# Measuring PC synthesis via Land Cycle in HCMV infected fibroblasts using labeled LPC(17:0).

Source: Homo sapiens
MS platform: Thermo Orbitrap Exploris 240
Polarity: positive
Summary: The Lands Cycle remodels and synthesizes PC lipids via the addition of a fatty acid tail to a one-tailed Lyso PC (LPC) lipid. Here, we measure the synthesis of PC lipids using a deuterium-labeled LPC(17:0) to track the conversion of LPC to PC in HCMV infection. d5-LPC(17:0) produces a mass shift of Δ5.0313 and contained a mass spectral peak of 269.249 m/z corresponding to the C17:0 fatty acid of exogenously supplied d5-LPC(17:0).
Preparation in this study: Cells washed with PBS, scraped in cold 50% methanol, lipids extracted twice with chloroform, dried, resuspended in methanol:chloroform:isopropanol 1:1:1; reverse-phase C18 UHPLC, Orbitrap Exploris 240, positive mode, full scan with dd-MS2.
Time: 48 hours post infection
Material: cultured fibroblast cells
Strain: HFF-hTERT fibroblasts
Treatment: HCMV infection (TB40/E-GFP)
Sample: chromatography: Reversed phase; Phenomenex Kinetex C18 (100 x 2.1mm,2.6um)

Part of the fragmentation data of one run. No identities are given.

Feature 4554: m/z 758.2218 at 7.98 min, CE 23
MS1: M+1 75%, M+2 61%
{[167.0556, 8], [221.0848, 14], [225.0431, 9], [239.0950, 23], [281.0508, 33], [295.1032, 9], [299.0617, 100], [341.0185, 11], [355.0702, 51], [359.0286, 41], [415.0366, 45], [429.0891, 62], [503.1075, 53], [758.2210, 11]}

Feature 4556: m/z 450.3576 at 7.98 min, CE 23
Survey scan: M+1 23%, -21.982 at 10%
{[95.8728, 97], [97.9887, 92], [100.0029, 100], [121.9703, 87], [198.0591, 88], [308.2918, 85], [411.0639, 95]}

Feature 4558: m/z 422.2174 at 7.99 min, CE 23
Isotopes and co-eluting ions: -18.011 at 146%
{[85.9613, 78], [210.8633, 99], [339.3617, 100], [350.2222, 83]}

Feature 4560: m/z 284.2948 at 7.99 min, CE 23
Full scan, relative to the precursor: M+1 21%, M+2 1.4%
{[284.2945, 100]}

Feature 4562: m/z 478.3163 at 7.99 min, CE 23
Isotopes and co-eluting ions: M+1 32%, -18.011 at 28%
{[81.0808, 47], [150.9284, 52], [174.9891, 60], [202.0657, 100], [397.9520, 52]}

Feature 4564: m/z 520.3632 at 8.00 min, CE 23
{[61.9194, 75], [65.0176, 73], [230.1745, 73], [233.2604, 84], [248.1893, 75], [464.5055, 100], [503.2985, 88]}

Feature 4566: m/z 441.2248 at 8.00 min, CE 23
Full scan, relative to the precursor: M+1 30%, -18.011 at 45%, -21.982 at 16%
{[75.0625, 1], [272.1293, 1], [378.0682, 1], [441.2245, 100]}

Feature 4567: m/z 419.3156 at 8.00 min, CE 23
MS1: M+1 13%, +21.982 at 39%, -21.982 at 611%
{[63.9660, 63], [83.9467, 68], [115.8639, 67], [201.0684, 65], [202.0669, 66], [265.9341, 64], [351.8390, 78], [363.1729, 100], [390.8463, 63]}

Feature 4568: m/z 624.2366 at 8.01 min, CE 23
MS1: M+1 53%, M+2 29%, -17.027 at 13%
{[82.9437, 57], [151.8183, 64], [204.2592, 48], [295.1030, 100], [304.8370, 50], [490.4011, 54]}

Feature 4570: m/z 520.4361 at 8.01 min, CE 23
{[189.0794, 63], [202.0657, 100], [233.0613, 57], [393.0681, 65]}

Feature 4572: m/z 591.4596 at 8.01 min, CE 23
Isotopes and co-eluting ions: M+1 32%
{[591.4586, 100]}

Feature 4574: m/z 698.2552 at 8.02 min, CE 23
{[78.9420, 22], [102.1277, 100], [105.1413, 22], [148.1680, 19], [221.0845, 46], [239.0947, 39], [295.1031, 59], [369.1225, 50], [672.1050, 22]}

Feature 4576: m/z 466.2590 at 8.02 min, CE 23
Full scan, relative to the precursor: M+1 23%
{[55.9813, 86], [101.0684, 82], [102.0609, 88], [191.9572, 100], [207.0229, 89], [435.0690, 99]}

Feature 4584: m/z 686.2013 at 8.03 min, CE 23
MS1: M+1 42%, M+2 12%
{[221.0847, 8], [225.0430, 15], [239.0952, 13], [355.0697, 30], [356.0702, 17], [357.0680, 32], [359.0280, 22], [360.0283, 25], [361.0266, 30], [429.0898, 46], [430.0896, 30], [431.0865, 100], [565.5165, 9], [686.1989, 17]}

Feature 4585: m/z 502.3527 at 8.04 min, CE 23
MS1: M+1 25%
{[90.9047, 37], [136.0677, 35], [191.1201, 36], [281.0517, 40], [299.0623, 100], [315.1210, 41], [415.0381, 65], [484.4549, 39]}

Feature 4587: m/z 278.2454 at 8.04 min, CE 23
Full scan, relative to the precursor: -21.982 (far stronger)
{[65.0761, 13], [72.0360, 15], [101.9579, 15], [108.0761, 14], [109.0838, 14], [149.0232, 21], [278.2454, 100]}

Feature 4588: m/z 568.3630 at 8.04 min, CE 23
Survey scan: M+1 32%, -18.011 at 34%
{[80.0027, 100], [137.1410, 85], [240.0606, 89]}

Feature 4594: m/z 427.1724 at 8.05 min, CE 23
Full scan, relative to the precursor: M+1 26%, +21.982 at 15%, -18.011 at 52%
{[249.9547, 4], [427.1722, 100]}

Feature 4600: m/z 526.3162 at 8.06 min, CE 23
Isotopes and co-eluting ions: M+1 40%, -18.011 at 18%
{[58.8901, 47], [93.9579, 49], [125.9376, 45], [134.9523, 50], [172.1531, 44], [177.1113, 60], [252.2431, 51], [255.1196, 58], [327.2011, 100], [406.7708, 50], [451.2607, 51], [510.5462, 48]}

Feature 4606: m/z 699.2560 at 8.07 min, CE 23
{[97.8585, 16], [102.1277, 100], [221.0842, 15], [324.9882, 16], [370.1221, 19], [435.6708, 18], [579.5354, 48], [601.5151, 55]}

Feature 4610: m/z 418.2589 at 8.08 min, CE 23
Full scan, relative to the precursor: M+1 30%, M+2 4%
{[53.1838, 100], [61.2860, 90], [79.1758, 96], [82.4108, 100], [84.5195, 96], [99.8095, 89], [119.2125, 92], [190.0920, 97], [278.9528, 95]}

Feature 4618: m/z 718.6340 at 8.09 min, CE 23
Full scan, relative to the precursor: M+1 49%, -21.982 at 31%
{[80.9481, 95], [89.0598, 92], [108.8585, 71], [313.8010, 75], [426.8972, 76], [485.3864, 100], [504.9469, 82]}

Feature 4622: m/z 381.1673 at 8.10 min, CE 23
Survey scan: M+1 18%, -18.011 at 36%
{[155.1721, 1], [169.0681, 2], [202.0658, 2], [262.1790, 1], [273.7845, 1], [323.9249, 1], [337.2317, 2], [372.2026, 1], [381.1672, 100]}

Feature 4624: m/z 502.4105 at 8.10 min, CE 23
{[56.0071, 36], [146.0397, 33], [149.0443, 46], [169.9559, 31], [223.1026, 33], [281.0500, 38], [299.0622, 100], [415.0354, 86]}

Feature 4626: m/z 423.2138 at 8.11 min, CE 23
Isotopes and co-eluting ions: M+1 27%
{[89.0598, 2], [133.0856, 3], [136.0419, 2], [207.8024, 2], [231.9441, 2], [248.9227, 2], [261.8709, 2], [280.9781, 2], [290.0486, 2], [325.7322, 2], [423.2139, 100]}

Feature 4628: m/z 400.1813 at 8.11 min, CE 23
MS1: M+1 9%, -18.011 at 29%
{[52.0552, 2], [96.0145, 2], [126.1316, 2], [192.0021, 2], [192.0726, 2], [381.3561, 3], [400.1810, 100]}

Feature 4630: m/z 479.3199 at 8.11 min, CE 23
{[52.8747, 93], [54.5576, 86], [55.4152, 79], [66.9371, 98], [92.6781, 98], [96.1691, 97], [103.3498, 88], [105.8225, 96], [105.8268, 95], [113.7161, 96], [116.9250, 100]}

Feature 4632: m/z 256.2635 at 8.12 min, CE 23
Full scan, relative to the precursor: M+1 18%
{[256.1858, 1], [256.2631, 100]}

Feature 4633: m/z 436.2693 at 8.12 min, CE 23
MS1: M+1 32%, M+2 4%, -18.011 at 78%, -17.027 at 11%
{[50.1002, 50], [58.4107, 50], [63.8005, 43], [68.7023, 49], [69.3895, 52], [81.5607, 48], [84.4757, 50], [114.8321, 48], [115.3436, 46], [153.4452, 62], [202.0656, 71], [202.0889, 100], [246.4259, 47], [274.8569, 51]}

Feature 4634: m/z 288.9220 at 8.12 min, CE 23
{[51.0106, 28], [90.9767, 100], [112.8480, 26], [123.1398, 26], [183.0866, 24], [202.0658, 50], [220.9347, 58], [233.0359, 24], [234.0665, 24]}

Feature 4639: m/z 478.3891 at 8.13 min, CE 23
{[62.2115, 84], [111.5115, 100], [148.1443, 79], [192.3766, 82], [210.3893, 77], [220.4031, 80], [301.4002, 77]}

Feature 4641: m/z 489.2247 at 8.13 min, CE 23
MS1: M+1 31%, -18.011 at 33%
{[62.0354, 2], [63.9632, 2], [79.9474, 2], [140.0456, 2], [159.0107, 2], [174.9877, 2], [264.2157, 2], [268.3066, 2], [360.2184, 2], [377.1888, 2], [418.9966, 3], [433.2514, 3], [487.2410, 2], [489.2255, 100]}

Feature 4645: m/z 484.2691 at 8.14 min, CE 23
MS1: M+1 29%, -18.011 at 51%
{[52.9471, 11], [75.0437, 9], [89.0597, 21], [133.0860, 18], [145.8260, 9], [170.1550, 11], [258.1066, 9], [336.7496, 10], [467.3592, 15], [484.2752, 100]}

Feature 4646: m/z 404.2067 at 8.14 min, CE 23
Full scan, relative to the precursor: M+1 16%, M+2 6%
{[77.0519, 77], [82.9762, 76], [88.1137, 82], [88.9781, 100], [150.1015, 82]}

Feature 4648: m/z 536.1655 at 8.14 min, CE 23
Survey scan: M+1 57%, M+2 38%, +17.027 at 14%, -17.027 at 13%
{[77.0435, 13], [80.9434, 12], [154.8216, 14], [162.1642, 11], [251.7289, 13], [281.0522, 15], [299.0618, 100], [329.0676, 14], [359.0282, 22], [415.0362, 18], [503.1084, 21]}

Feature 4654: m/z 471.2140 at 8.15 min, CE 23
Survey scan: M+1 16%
{[64.9179, 4], [98.1215, 5], [151.8111, 5], [189.0587, 5], [217.8925, 5], [237.1334, 9], [337.2980, 6], [405.3218, 9], [471.2138, 100]}

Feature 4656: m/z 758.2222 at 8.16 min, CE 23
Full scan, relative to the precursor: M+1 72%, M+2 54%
{[149.0450, 11], [167.0558, 10], [221.0847, 14], [225.0431, 6], [239.0954, 15], [281.0507, 27], [295.1030, 8], [299.0617, 100], [341.0192, 10], [355.0697, 37], [359.0281, 31], [415.0369, 49], [429.0884, 52], [503.1072, 49]}

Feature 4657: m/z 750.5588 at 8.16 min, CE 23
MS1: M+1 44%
{[88.1120, 100], [133.1092, 2], [254.7817, 2], [299.0234, 2], [430.0452, 2], [551.3268, 3], [607.3876, 11], [621.0354, 2], [663.4523, 16], [746.2127, 3]}

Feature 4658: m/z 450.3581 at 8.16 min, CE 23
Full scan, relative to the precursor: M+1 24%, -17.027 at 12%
{[83.1056, 68], [178.8131, 76], [183.1087, 74], [259.3124, 75], [312.7413, 100], [346.2735, 74]}

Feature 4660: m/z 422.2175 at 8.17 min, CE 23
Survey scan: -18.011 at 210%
{[68.0409, 91], [120.9035, 88], [141.1834, 87], [365.8907, 86], [414.3445, 100]}

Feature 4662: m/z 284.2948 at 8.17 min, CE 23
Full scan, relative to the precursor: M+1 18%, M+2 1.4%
{[284.2946, 100]}

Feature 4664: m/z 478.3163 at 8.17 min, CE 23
{[61.8945, 91], [62.9344, 84], [71.8765, 91], [136.8226, 85], [242.3010, 92], [269.9572, 97], [349.1742, 79], [457.5229, 100]}

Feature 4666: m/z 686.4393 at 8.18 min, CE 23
{[221.0836, 1], [239.0954, 1], [343.0154, 1], [355.0708, 3], [356.0698, 2], [357.0680, 4], [359.0286, 3], [360.0291, 1], [361.0252, 3], [429.0880, 5], [430.0883, 4], [431.0872, 9], [432.0887, 1], [686.4382, 100]}

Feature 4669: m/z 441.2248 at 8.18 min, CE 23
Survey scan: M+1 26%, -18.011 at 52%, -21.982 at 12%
{[87.0106, 1], [167.0240, 1], [175.0326, 1], [297.3657, 1], [331.0906, 1], [441.2245, 100]}

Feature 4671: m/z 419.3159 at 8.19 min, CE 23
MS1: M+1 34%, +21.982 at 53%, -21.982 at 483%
{[68.0402, 76], [74.9703, 72], [168.8347, 73], [357.8617, 100]}

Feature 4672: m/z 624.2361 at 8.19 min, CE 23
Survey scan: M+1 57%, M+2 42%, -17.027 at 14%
{[78.9923, 100], [89.9470, 77], [171.8601, 91], [202.8220, 85], [210.9548, 90], [217.8770, 78], [221.0841, 90], [323.1314, 83], [387.7625, 83], [488.7482, 82]}

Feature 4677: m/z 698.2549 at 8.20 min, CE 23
{[102.1275, 100], [184.7850, 22], [221.0842, 25], [239.0953, 42], [251.8100, 24], [295.1032, 49], [369.1213, 47], [384.2886, 21], [561.4752, 27]}

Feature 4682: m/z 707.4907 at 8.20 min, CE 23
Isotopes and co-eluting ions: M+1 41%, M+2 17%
{[118.9361, 39], [257.2914, 35], [266.9442, 35], [270.8660, 34], [421.7201, 36], [607.3939, 54], [663.4538, 100]}

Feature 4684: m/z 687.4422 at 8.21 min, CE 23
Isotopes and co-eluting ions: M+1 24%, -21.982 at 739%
{[223.0809, 1], [301.0556, 1], [355.0691, 2], [356.0701, 2], [357.0680, 2], [358.0661, 2], [359.0274, 1], [361.0252, 2], [429.0889, 2], [430.0878, 4], [431.0865, 4], [432.0852, 6], [473.8085, 1], [687.4411, 100]}

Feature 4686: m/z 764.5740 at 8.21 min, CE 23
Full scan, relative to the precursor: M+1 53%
{[85.1012, 5], [102.1277, 100], [551.3277, 4], [607.3909, 12], [663.4531, 23]}

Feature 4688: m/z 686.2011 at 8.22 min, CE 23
{[239.0947, 17], [355.0692, 32], [356.0693, 15], [357.0672, 30], [359.0284, 21], [361.0261, 24], [429.0892, 42], [430.0881, 28], [431.0868, 100]}

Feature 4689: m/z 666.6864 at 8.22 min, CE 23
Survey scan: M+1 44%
{[102.1278, 12], [281.2953, 6], [299.3061, 5], [327.3354, 7], [497.2712, 19], [498.2757, 16], [552.3332, 9], [553.3346, 43], [554.3378, 79], [555.3397, 5], [565.5666, 73], [609.3978, 33], [610.4007, 100], [611.4048, 6]}

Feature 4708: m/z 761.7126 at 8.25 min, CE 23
{[100.1122, 100], [149.0447, 42], [283.0484, 44], [299.0620, 61], [300.0635, 56], [301.0592, 92], [358.0686, 54], [360.0281, 41], [417.0335, 54], [418.0326, 43], [431.0889, 45], [432.0832, 46], [505.1071, 54], [506.1060, 70]}

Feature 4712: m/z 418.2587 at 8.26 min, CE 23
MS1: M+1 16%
{[192.1697, 82], [418.2578, 100]}

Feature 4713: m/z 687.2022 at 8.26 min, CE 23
{[74.9631, 18], [160.8185, 18], [355.0710, 24], [356.0707, 31], [357.0689, 28], [358.0688, 48], [359.0280, 26], [360.0293, 24], [362.0255, 21], [384.2685, 21], [430.0898, 66], [431.0875, 100], [432.0869, 91], [687.2006, 32]}

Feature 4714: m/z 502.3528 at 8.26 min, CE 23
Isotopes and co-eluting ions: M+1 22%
{[124.8544, 36], [230.0367, 39], [299.0623, 100], [415.0353, 76]}

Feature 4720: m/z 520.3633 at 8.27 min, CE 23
{[65.0008, 80], [97.9443, 90], [103.8842, 82], [104.0929, 90], [105.0803, 99], [120.8767, 100], [176.0012, 85], [272.3292, 91]}

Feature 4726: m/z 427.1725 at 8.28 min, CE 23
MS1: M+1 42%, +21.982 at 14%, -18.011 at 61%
{[57.0698, 4], [122.9482, 3], [189.9818, 3], [427.1725, 100]}

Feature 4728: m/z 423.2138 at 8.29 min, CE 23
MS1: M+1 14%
{[89.0596, 3], [92.0764, 2], [170.9059, 2], [190.8195, 2], [423.2139, 100]}

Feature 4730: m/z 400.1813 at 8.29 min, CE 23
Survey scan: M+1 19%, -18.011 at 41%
{[58.9453, 2], [64.0622, 2], [134.1179, 3], [155.0198, 2], [381.3554, 3], [400.1812, 100]}
